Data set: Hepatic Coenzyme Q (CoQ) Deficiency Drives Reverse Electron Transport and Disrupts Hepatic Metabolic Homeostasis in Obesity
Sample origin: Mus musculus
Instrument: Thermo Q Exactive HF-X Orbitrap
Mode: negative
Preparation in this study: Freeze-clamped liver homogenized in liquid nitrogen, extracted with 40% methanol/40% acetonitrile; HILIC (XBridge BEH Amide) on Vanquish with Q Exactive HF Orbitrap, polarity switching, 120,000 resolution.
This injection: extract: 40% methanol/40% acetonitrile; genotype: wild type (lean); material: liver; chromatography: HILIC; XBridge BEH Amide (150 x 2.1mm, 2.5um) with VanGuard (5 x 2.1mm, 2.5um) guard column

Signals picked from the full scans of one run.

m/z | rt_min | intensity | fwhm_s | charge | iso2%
414.085 | 7.49 | 2.9e4 | 8 | - | -
657.202 | 7.49 | 2.9e4 | 6 | - | -
214.971 | 7.49 | 2.6e4 | 9 | - | -
159.870 | 7.49 | 2.0e4 | 50 | - | -
312.027 | 7.49 | 1.8e4 | 6 | - | -
268.975 | 7.49 | 1.7e4 | 9 | - | -
187.953 | 7.49 | 1.7e4 | 25 | - | -
504.085 | 7.49 | 1.7e4 | 6 | - | -
253.773 | 7.49 | 1.6e4 | 8 | - | -
201.934 | 7.51 | 1.7e5 | 9 | - | -
272.087 | 7.51 | 1.6e5 | 9 | - | -
245.115 | 7.51 | 8.4e4 | 9 | - | -
203.932 | 7.51 | 6.7e4 | 9 | - | -
205.929 | 7.51 | 2.6e4 | 8 | - | -
444.063 | 7.51 | 2.2e4 | 9 | - | -
350.978 | 7.51 | 2.1e4 | 9 | - | -
334.778 | 7.51 | 2.0e4 | 40 | - | -
322.076 | 7.51 | 1.6e4 | 7 | - | -
74.025 | 7.53 | 8.3e4 | 12 | - | -
72.009 | 7.53 | 5.0e4 | 9 | - | -
207.015 | 7.53 | 4.9e4 | 10 | - | -
181.917 | 7.53 | 4.8e4 | 26 | - | -
293.176 | 7.53 | 3.8e4 | 31 | - | -
333.060 | 7.53 | 2.9e4 | 10 | - | -
217.033 | 7.53 | 2.9e4 | 12 | - | -
219.176 | 7.53 | 2.4e4 | 58 | - | -
335.075 | 7.53 | 2.1e4 | 9 | - | -
277.054 | 7.53 | 2.1e4 | 9 | - | -
135.093 | 7.53 | 2.0e4 | 68 | - | -
298.031 | 7.53 | 1.9e4 | 5 | - | -
243.975 | 7.53 | 1.9e4 | 7 | - | -
446.043 | 7.53 | 1.8e4 | 9 | - | -
281.992 | 7.53 | 1.6e4 | 8 | - | -
114.902 | 7.56 | 1.8e5 | 7 | - | -
186.039 | 7.56 | 1.7e5 | 12 | - | -
267.072 | 7.56 | 7.7e4 | 11 | - | -
278.001 | 7.56 | 6.6e4 | 10 | - | -
241.907 | 7.56 | 5.7e4 | 15 | - | -
298.933 | 7.56 | 5.3e4 | 22 | - | -
159.887 | 7.56 | 3.8e4 | 25 | - | -
